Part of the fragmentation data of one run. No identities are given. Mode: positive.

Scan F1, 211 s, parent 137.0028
70.9808 5
74.0111 4
77.9858 25
78.0047 4
80.0132 4
80.9983 3
86.0021 18
86.0784 3
86.9932 68
87.1056 4
87.9258 3
87.9858 4
95.0089 100
95.1293 3
95.9991 85
97.0051 22
102.9513 5
104.0137 25
104.0541 2
108.0155 7
110.0126 5
113.0214 5
116.0056 17
116.9978 4
118.9459 6
118.9933 3
125.0098 8
134.9812 3

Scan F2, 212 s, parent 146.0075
70.9566 14
71.9211 18
72.9358 18
77.9844 32
79.0135 24
86.9893 29
88.9655 24
90.9488 52
91.9544 8
95.0080 100
95.9995 35
96.9982 14
100.9799 16
104.0135 100
106.9800 12
108.0091 21
116.0059 19
116.9125 12
118.0717 14
118.9031 11
132.9303 10
134.9195 51

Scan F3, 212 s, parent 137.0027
69.9797 5
74.1045 4
76.9961 8
77.9860 22
79.0184 2
86.0041 30
86.9930 56
87.0564 3
87.9967 7
94.9776 3
95.0095 100
95.9975 79
97.0067 8
99.0048 9
104.0155 54
104.9795 2
109.0070 3
109.9889 4
116.0113 8
118.9492 3
125.0105 4
134.9841 3

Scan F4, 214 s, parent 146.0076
70.9403 19
77.9878 19
86.0028 57
86.9148 10
86.9779 11
86.9912 23
87.0921 21
88.9683 9
90.9473 45
95.0055 69
95.9999 100
96.8810 8
100.9431 10
102.9515 11
104.0138 78
107.0001 21
107.9964 22
114.9157 12
116.0080 22
116.1215 30
117.9077 9
123.9927 21
126.9668 15
131.0616 16
134.9211 34
138.9337 10
138.9723 12

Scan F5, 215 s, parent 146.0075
70.9565 11
72.9355 15
76.9964 9
77.9867 15
86.9947 44
89.9700 7
90.9561 23
95.0088 100
96.0014 32
97.0066 19
101.9429 9
102.9578 11
104.0145 54
106.9760 9
107.9785 11
108.9559 9
115.9791 12
116.0071 8
116.9132 8
118.9090 9
119.9338 7
124.9429 14
131.9078 9
134.9182 40
134.9577 10
136.9052 8
136.9249 10
137.9287 8

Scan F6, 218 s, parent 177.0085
76.9965 6
79.0181 3
86.0025 35
86.9937 18
87.9988 2
91.0555 6
95.0092 100
96.0064 14
97.0015 10
98.9977 5
102.9569 2
104.0146 41
105.0128 13
107.0025 2
107.9923 2
108.9937 3
116.0055 13
117.0048 11
118.0014 8
125.0132 6
126.0103 7
136.9531 3
146.0080 3
147.0058 7

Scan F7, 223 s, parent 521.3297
95.0844 26
105.0353 16
107.0871 13
111.0839 45
119.0845 25
131.0872 21
133.0986 14
135.0811 40
135.1173 22
137.0991 15
145.1035 16
147.1182 29
149.0964 38
157.1003 20
159.1169 23
160.1196 19
161.1332 14
187.1446 16
197.1301 22
215.1474 17
225.1721 21
231.1782 23
257.1880 14
309.2287 15
363.2718 30
381.2801 100
382.2955 20
399.2877 36

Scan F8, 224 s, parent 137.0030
69.9830 3
77.9870 26
78.0106 8
78.8959 2
81.9944 3
86.0033 21
86.0230 3
86.9921 60
87.9941 7
89.9886 3
92.1284 4
95.0097 100
95.9983 56
96.9860 4
97.0048 8
99.0064 3
100.9934 3
103.9810 4
104.0149 50
108.0079 2
125.0108 4

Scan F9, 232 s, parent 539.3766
93.0731 24
95.0858 66
105.0706 34
109.1005 84
119.0862 100
121.0958 35
122.1067 22
133.1022 35
135.1168 61
145.1012 85
157.1093 53
159.1163 68
161.1342 26
171.1168 22
173.1348 39
175.1498 24
185.1342 24
186.1407 32
187.1476 51
200.1510 26
201.1660 56
211.1476 36
213.1682 46
215.1833 40
227.1847 24
419.3336 75
479.3495 72
539.3772 32

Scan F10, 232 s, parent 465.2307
95.0139 80
96.0151 5
105.0701 7
121.0988 5
135.0808 14
143.0869 5
145.0681 5
145.0997 11
147.0816 9
152.9890 12
175.1531 8
189.0559 100
203.1450 15
210.1025 4
215.1464 7
223.1503 7
229.0889 9
255.1038 6
259.1369 6
269.1161 5
271.1351 5
277.1247 5
388.1869 4
405.2083 20
406.2094 5
407.1700 5
423.2152 60
424.2213 9

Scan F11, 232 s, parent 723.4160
121.1012 30
133.1007 31
151.0760 44
159.1161 67
184.1321 25
205.1207 36
215.1849 65
239.1908 20
243.1340 23
253.2105 22
255.1399 23
261.0218 19
269.1620 46
273.1789 30
311.1957 30
320.2487 26
321.2585 46
333.2583 27
351.2380 19
407.2940 77
422.3293 22
467.3162 84
498.3242 23
499.3389 43
511.2985 21
525.3613 35
527.3353 100
528.3464 44

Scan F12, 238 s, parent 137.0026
77.9883 67
78.9906 8
86.0034 100
86.9897 45
87.0512 12
87.9978 16
95.0085 48
95.9994 80
97.1203 9
103.9547 17
104.0171 42
105.0052 21
116.0048 28
125.0102 17

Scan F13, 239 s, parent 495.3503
93.0671 14
95.0851 26
105.0703 21
107.0869 19
109.1021 21
119.0860 60
121.1011 23
131.0862 17
133.1025 100
134.1089 12
145.1029 41
146.1045 21
147.1181 42
157.1023 18
159.1187 45
161.0973 27
161.1351 15
171.1190 16
173.1348 39
185.1329 19
187.1433 16
189.1277 14
197.1358 14
199.1461 21
201.1633 18
327.2343 13
435.3287 19
495.3460 24

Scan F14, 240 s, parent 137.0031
71.0077 8
77.9883 26
78.9891 7
79.0193 5
86.0044 14
86.0986 7
86.9926 71
95.0026 23
95.9993 100
97.0026 22
104.0151 41
107.0025 8
109.0079 8
109.9872 10
116.0042 9
120.9636 10
125.0118 7

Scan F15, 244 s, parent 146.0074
77.9853 20
86.9911 8
95.0090 100
95.9903 46
97.0058 19
105.0708 17
108.9590 14
116.0077 17
117.9118 12
137.9337 11

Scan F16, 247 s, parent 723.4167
79.0197 15
95.0859 12
109.1018 15
121.1013 16
133.1019 15
135.1191 13
145.1011 11
159.1188 18
171.1197 11
173.1348 16
205.1239 24
209.1348 14
215.1794 14
237.1627 11
311.1971 16
320.2503 23
321.2598 16
325.2151 11
371.2270 15
380.2655 12
407.2960 57
421.3089 26
467.3151 83
468.3208 23
498.3326 13
525.3555 22
527.3378 100
528.3497 24

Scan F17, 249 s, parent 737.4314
119.0834 16
121.1024 26
133.1017 18
135.1173 25
145.1011 17
147.0812 13
159.1179 41
160.1246 18
171.1201 15
199.1466 16
215.1807 32
219.1395 54
237.1723 14
269.1546 14
285.1839 19
291.2101 12
298.1933 25
311.1980 15
325.2163 16
421.3085 100
422.3152 15
481.3361 77
482.3362 25
498.3354 37
539.3771 53
540.3834 13
541.3564 69
599.3990 18

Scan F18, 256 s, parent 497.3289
95.0893 18
107.0851 23
119.0848 26
121.1014 30
131.0862 28
133.1010 25
135.1183 27
143.0870 17
145.1032 25
147.1183 28
155.0870 16
157.1044 32
159.1172 24
161.1353 21
169.1033 31
173.1338 17
181.1260 13
197.1343 22
201.1679 17
205.1223 25
211.1489 16
225.1676 18
321.2573 14
322.2668 18
350.2563 13
409.3114 100
410.3152 17
437.3062 15

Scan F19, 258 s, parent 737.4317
107.0856 10
109.1006 10
119.0867 17
121.1017 10
123.1158 10
133.1018 9
147.1180 10
159.1187 28
171.1175 12
173.1341 11
183.1193 9
185.1325 13
199.1491 11
215.1771 12
219.1376 24
267.2114 10
361.2891 25
380.2729 13
421.3117 100
422.3141 21
463.3230 12
481.3333 65
498.3364 28
499.3420 11
539.3752 52
540.3794 16
541.3549 61
542.3600 17

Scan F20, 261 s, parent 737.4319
95.0858 21
119.0869 20
123.1173 25
133.1031 23
136.1242 19
147.1188 34
159.1041 34
159.1170 33
183.1190 35
197.1359 17
205.1210 19
213.1660 21
215.1803 24
219.1430 25
269.1510 26
321.2635 22
361.2896 40
380.2681 19
421.3109 100
422.3150 19
463.3232 17
481.3307 69
482.3401 17
498.3459 20
539.3784 54
540.3798 28
541.3553 82
542.3591 31

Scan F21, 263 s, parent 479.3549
105.0693 32
107.0858 38
109.1012 35
117.0685 24
119.0873 45
121.1027 51
145.1005 69
147.1168 22
155.0837 22
157.1018 44
159.1186 100
165.0919 24
171.1158 20
172.1274 23
173.1310 30
185.1354 24
187.1461 52
195.1197 31
201.1660 51
209.1315 34
213.1652 20
215.1387 27
219.1762 21
223.1515 45
255.1389 22
305.2231 26
380.2742 64
479.3593 51

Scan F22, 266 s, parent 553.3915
105.0719 12
107.0856 48
109.1018 22
119.0858 50
121.1006 22
133.1003 47
145.1029 60
147.1193 44
157.1005 14
159.1179 29
161.1298 27
171.1170 19
172.1292 14
173.1339 12
175.1062 13
189.1644 19
201.1661 20
202.1675 15
207.1395 23
245.1501 16
265.1942 16
321.2571 12
335.2705 15
365.2462 15
417.3114 20
435.3271 100
436.3304 26
553.3916 50

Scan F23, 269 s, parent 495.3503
105.0700 20
107.0844 19
109.1008 35
119.0856 90
121.0989 47
131.0851 29
133.1031 100
135.0833 18
135.1152 14
145.1013 84
147.1202 58
156.0980 16
158.1092 13
159.1173 69
161.0979 32
171.1153 27
187.1181 15
187.1478 55
188.1562 17
189.1304 20
189.1620 19
201.1622 41
229.1573 16
233.1555 13
417.3148 20
434.3126 15
435.3301 32
495.3491 39

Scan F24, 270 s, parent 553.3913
83.0460 36
93.0685 43
107.0880 57
121.1021 35
133.1046 50
135.1160 42
145.1027 51
147.1166 46
157.1021 49
161.1335 29
170.1097 41
171.1198 26
183.1204 35
185.1337 100
187.1487 35
191.1818 58
197.1299 37
199.1480 59
203.1851 40
213.1639 26
227.1441 26
237.1628 37
239.1796 25
407.3324 29
435.3241 88
436.3292 27
453.3354 63
553.3882 82

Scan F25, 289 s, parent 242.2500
83.0871 15
84.0780 20
86.0405 8
123.0809 8
145.9719 11
177.9819 9
242.2505 100

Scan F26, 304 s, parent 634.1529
125.9760 1
146.9139 1
149.0436 1
180.0693 1
186.8879 1
200.1394 1
225.0564 1
226.0678 1
245.8857 1
257.0803 1
275.8869 1
281.0452 1
284.0528 1
299.0618 1
304.8259 1
315.3323 2
318.2738 1
351.2996 2
366.8399 1
467.3106 1
468.0157 1
500.6813 1
504.8629 2
575.3816 2
582.0516 1
606.4262 2
631.3661 2
634.1549 100

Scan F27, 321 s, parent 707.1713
92.0629 1
225.0446 2
226.0386 1
227.0423 1
243.0976 1
284.0377 1
285.0144 2
286.0138 1
288.0117 1
289.0066 1
297.0806 1
299.0632 1
300.0219 1
300.0663 1
301.0665 2
355.0736 1
356.0731 1
357.0619 1
358.0752 1
359.0782 1
360.0520 1
433.0834 1
601.8761 1
628.9979 1
707.1720 100

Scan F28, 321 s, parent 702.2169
73.0461 22
91.0573 31
149.0462 12
167.0573 27
223.0635 37
224.0660 12
225.0441 66
226.0453 9
267.0002 10
281.0482 14
283.0424 8
285.0093 58
286.0089 14
297.0834 19
299.0624 97
300.0628 26
301.0576 8
303.0256 8
341.0180 11
355.0712 100
356.0703 20
359.0277 43
360.0321 10
361.0284 9
371.1020 58
372.0970 9
429.0872 29
445.1193 10

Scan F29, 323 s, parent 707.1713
80.9468 1
89.0602 3
142.0744 1
165.1020 2
170.0188 2
173.1261 2
184.8927 2
190.0216 4
225.0397 4
226.0258 2
242.8495 2
274.2584 2
301.0695 2
307.1300 3
333.0480 2
336.9462 2
357.0322 2
366.1111 2
371.1659 9
371.8261 2
430.7645 2
432.0895 3
438.1961 2
438.5123 2
505.0709 2
540.3113 2
700.9723 2
707.1721 100

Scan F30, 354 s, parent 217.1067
100.9580 10
110.9130 10
112.9079 29
130.9096 10
148.9107 8
155.9493 7
156.9829 10
159.0802 11
163.9692 7
217.1039 100

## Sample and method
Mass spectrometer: Maxis II HD Bruker q-TOF
Preparation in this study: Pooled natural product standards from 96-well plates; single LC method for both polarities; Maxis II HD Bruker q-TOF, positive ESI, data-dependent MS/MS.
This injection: run type: standard
Title: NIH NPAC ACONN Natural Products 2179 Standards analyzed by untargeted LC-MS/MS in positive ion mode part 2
